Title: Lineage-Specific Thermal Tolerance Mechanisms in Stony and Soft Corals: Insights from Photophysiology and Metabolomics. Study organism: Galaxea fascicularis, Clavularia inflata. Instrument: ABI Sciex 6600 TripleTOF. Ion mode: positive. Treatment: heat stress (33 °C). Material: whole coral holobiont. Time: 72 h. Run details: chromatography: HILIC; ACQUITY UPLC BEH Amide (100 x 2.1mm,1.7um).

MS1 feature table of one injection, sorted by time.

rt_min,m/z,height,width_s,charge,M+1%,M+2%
5.65,606.225,9.2e5,3,-,-,-
5.66,198.112,7.6e6,4,1,10,-
5.66,228.124,1.5e6,5,-,-,-
5.66,200.051,9.5e5,11,-,-,-
5.66,293.105,8.2e5,13,-,-,-
5.67,182.118,4.0e6,5,1,11,-
5.67,109.076,2.6e6,46,-,-,-
5.68,176.092,7.2e6,4,1,7,-
5.68,370.754,4.2e6,7,-,-,-
5.68,454.698,2.4e6,7,-,-,-
5.68,316.785,2.3e6,8,-,-,-
5.68,550.677,1.3e6,7,-,-,-
5.68,646.579,8.6e5,7,-,-,-
5.68,136.940,8.4e5,5,-,-,-
5.68,414.763,8.3e5,7,-,-,-
5.69,314.788,6.3e6,7,-,-,-
5.69,289.139,5.8e6,5,1,14,-
5.69,232.110,5.0e6,5,1,14,37
5.69,452.700,4.3e6,7,-,-,-
5.69,590.612,2.3e6,7,1,20,61
5.69,96.928,2.2e6,7,-,-,-
5.69,372.752,2.0e6,7,-,-,-
5.69,412.765,1.8e6,8,-,-,-
5.69,160.090,1.6e6,7,-,-,-
5.69,200.032,1.6e6,11,-,-,-
5.69,104.071,1.5e6,4,-,-,-
5.69,510.664,1.2e6,7,-,-,-
5.69,180.872,9.1e5,7,-,-,-
5.69,89.071,7.9e5,15,-,-,-
5.70,508.666,2.2e6,7,-,-,-
5.70,215.139,1.3e6,4,-,-,-
5.70,606.643,1.1e6,7,-,-,-
5.70,468.731,1.0e6,6,-,-,-
5.72,132.077,7.2e6,3,-,-,-
5.72,177.087,4.2e6,5,-,-,-
5.73,135.048,6.6e6,4,1,12,-
5.73,182.058,1.8e6,6,-,-,-
5.73,199.056,1.3e6,7,-,-,-
5.73,436.726,1.1e6,11,-,-,-
5.73,106.065,1.0e6,3,-,-,-
5.73,90.055,9.3e5,7,-,-,-
5.73,191.104,8.4e5,6,-,-,-
5.74,121.089,8.8e6,3,1,9,-
5.74,167.083,4.2e6,3,-,-,-
5.74,217.118,3.3e6,4,-,-,-
5.74,148.076,2.0e6,3,-,-,-
5.74,210.112,2.0e6,5,-,-,-
5.74,174.078,1.4e6,42,-,-,-
5.74,138.103,1.2e6,40,-,-,-
5.74,204.042,8.5e5,3,-,-,-
5.75,171.076,4.0e6,17,-,-,-
5.75,148.097,1.9e6,13,-,-,-
5.75,120.081,1.6e6,5,-,-,-
5.75,197.129,1.5e6,6,-,-,-
5.75,298.813,1.1e6,11,-,-,-
5.76,126.077,8.3e6,13,-,-,-
5.76,99.055,5.1e6,20,-,-,-
5.76,111.067,3.6e6,19,-,-,-
5.76,294.929,1.1e6,15,-,-,-
5.76,534.703,8.2e5,10,-,-,-
5.77,132.066,3.7e6,5,-,-,-
5.77,184.133,2.5e6,6,-,-,-
5.77,416.864,8.1e5,11,-,-,-
5.78,226.119,4.3e6,3,-,-,-
5.78,278.952,4.0e6,16,-,-,-
5.78,182.117,3.3e6,6,-,-,-
5.78,189.123,2.5e6,2,-,-,-
5.78,376.929,2.2e6,15,1,23,-
5.78,196.097,2.0e6,4,-,-,-
5.78,292.139,1.5e6,4,-,-,-
5.78,190.118,7.9e5,9,-,-,-
5.79,160.902,2.9e6,18,-,-,-
5.79,190.144,1.4e6,3,-,-,-
5.79,280.950,1.2e6,15,-,-,-
5.80,170.058,1.2e7,3,-,-,-
5.80,117.055,3.7e6,4,-,-,-
5.81,102.091,1.1e7,3,-,-,-
5.81,179.074,5.1e6,5,-,-,-
5.81,360.955,8.2e5,5,-,-,-
5.83,196.133,1.2e6,3,-,-,-
5.84,163.110,1.0e7,5,-,-,-
5.84,170.118,2.6e6,8,-,-,-
5.85,85.028,7.1e6,5,-,-,-
5.85,107.073,3.9e6,4,-,-,-
5.85,200.068,1.5e6,5,-,-,-
5.86,191.074,2.7e6,3,-,-,-
5.86,108.081,9.3e5,5,-,-,-
5.87,200.128,1.2e6,9,-,-,-
5.88,199.108,3.8e6,5,-,-,-
5.88,85.076,1.9e6,19,-,-,-
5.89,227.102,6.5e6,5,-,-,-
5.89,209.092,4.9e6,5,-,-,-
5.89,267.096,3.5e6,4,-,-,-
5.89,197.092,3.4e6,5,-,-,-
5.89,137.071,2.8e6,3,-,-,-
5.89,217.118,2.5e6,4,-,-,-
5.89,183.077,1.8e6,6,-,-,-
5.89,187.098,1.6e6,13,-,-,-
5.89,137.082,1.3e6,17,-,-,-
5.90,185.092,5.8e6,5,-,-,-
5.90,184.084,5.5e6,5,-,-,-
5.90,181.097,1.6e6,5,-,-,-
5.90,163.087,1.4e6,7,-,-,-
5.90,143.036,1.0e6,23,-,-,-
5.91,161.063,6.6e6,3,-,-,-
5.91,199.071,2.2e6,5,-,-,-
5.91,200.116,2.2e6,5,-,-,-
5.91,153.077,1.6e6,10,-,-,-
5.91,197.069,1.5e6,3,-,-,-
5.93,245.185,5.5e6,4,-,-,-
5.93,196.060,1.3e6,3,-,-,-
5.93,115.050,1.1e6,13,-,-,-
5.94,195.076,3.0e6,3,-,-,-
5.94,171.113,2.6e6,4,-,-,-
5.94,130.098,1.9e6,10,-,-,-
5.94,157.097,1.4e6,4,-,-,-
5.94,212.140,1.3e6,3,-,-,-
5.94,169.097,9.8e5,8,-,-,-
5.94,123.055,8.3e5,10,-,-,-
5.95,177.076,3.6e6,17,-,-,-
5.95,113.071,2.9e6,11,-,-,-
5.95,182.092,1.6e6,10,-,-,-
5.95,175.116,1.6e6,4,-,-,-
5.96,311.047,1.6e6,5,-,-,-
5.96,217.154,1.4e6,3,-,-,-
5.96,502.241,1.3e6,3,2,78,-
5.96,413.173,1.1e6,5,-,-,-
5.96,145.061,8.3e5,7,-,-,-
5.96,218.103,7.9e5,7,-,-,-
5.97,99.055,5.8e6,4,-,-,-
5.97,171.076,5.4e6,15,-,-,-
5.97,132.066,4.8e6,9,-,-,-
5.97,128.071,4.0e6,10,-,-,-
5.97,101.071,3.9e6,17,-,-,-
5.97,214.144,3.4e6,6,-,-,-
5.97,76.076,3.4e6,9,-,-,-
5.97,87.055,3.2e6,17,-,-,-
5.97,154.084,1.9e6,13,-,-,-
5.97,114.066,1.6e6,5,-,-,-
5.97,112.076,1.3e6,12,-,-,-
5.97,144.066,1.1e6,7,-,-,-
5.97,103.050,1.0e6,13,-,-,-
5.97,200.103,1.0e6,7,-,-,-
5.97,165.077,1.0e6,11,-,-,-
5.97,195.113,8.8e5,3,-,-,-
5.98,83.060,8.0e6,19,1,6,-
5.98,174.076,7.4e6,3,-,-,-
5.98,82.065,5.6e6,9,-,-,-
5.98,112.062,5.3e6,5,-,-,-
5.98,100.051,5.2e6,11,-,-,-
5.98,192.135,3.8e6,12,-,-,-
5.98,111.055,3.3e6,15,-,-,-
5.98,149.082,2.8e6,13,-,-,-
5.98,188.128,1.9e6,13,-,-,-
5.98,182.081,1.9e6,3,-,-,-
5.98,200.093,1.4e6,12,-,-,-
5.98,84.081,1.3e6,11,-,-,-
5.98,216.124,1.3e6,7,-,-,-
5.98,273.156,1.1e6,6,-,-,-
5.98,160.061,1.1e6,7,-,-,-
5.98,166.097,1.1e6,12,-,-,-
5.98,80.050,1.1e6,4,-,-,-
5.98,110.060,1.0e6,10,-,-,-
5.98,130.061,1.0e6,7,-,-,-
5.98,208.118,9.4e5,8,-,-,-
5.98,562.374,9.1e5,6,-,-,-
5.99,126.077,9.7e6,7,-,-,-
5.99,98.071,6.5e6,66,-,-,-
5.99,124.087,4.5e6,71,-,-,-
5.99,159.113,3.5e6,7,-,-,-
5.99,134.071,2.8e6,17,-,-,-
5.99,135.067,2.5e6,11,-,-,-
5.99,130.086,2.2e6,5,-,-,-
5.99,173.082,1.8e6,13,-,-,-
5.99,121.089,1.6e6,4,-,-,-
5.99,192.107,1.5e6,7,-,-,-
5.99,90.055,1.4e6,4,-,-,-
5.99,114.103,1.4e6,10,-,-,-
5.99,228.145,1.2e6,5,-,-,-
5.99,173.092,1.1e6,4,-,-,-
5.99,174.103,1.1e6,8,-,-,-
5.99,151.035,1.1e6,8,-,-,-
5.99,168.088,1.1e6,12,-,-,-
5.99,505.240,8.4e5,3,-,-,-
6.00,365.106,6.0e6,4,1,13,-
6.00,381.079,5.8e6,3,1,14,-
6.00,190.144,4.5e6,7,1,10,8
6.00,108.056,3.5e6,17,-,-,-
6.00,150.078,2.1e6,19,-,-,-
6.00,126.066,1.5e6,12,-,-,-
6.00,91.050,1.4e6,9,-,-,-
6.00,112.051,1.2e6,12,-,-,-
6.00,136.062,1.2e6,12,-,-,-
6.00,165.088,1.1e6,11,-,-,-
6.00,141.077,9.3e5,11,-,-,-
6.00,116.046,9.3e5,8,-,-,-
6.00,156.077,8.5e5,7,-,-,-
6.00,172.087,8.3e5,11,-,-,-
6.01,163.072,3.4e6,4,-,-,-
6.01,297.185,1.7e6,6,-,-,-
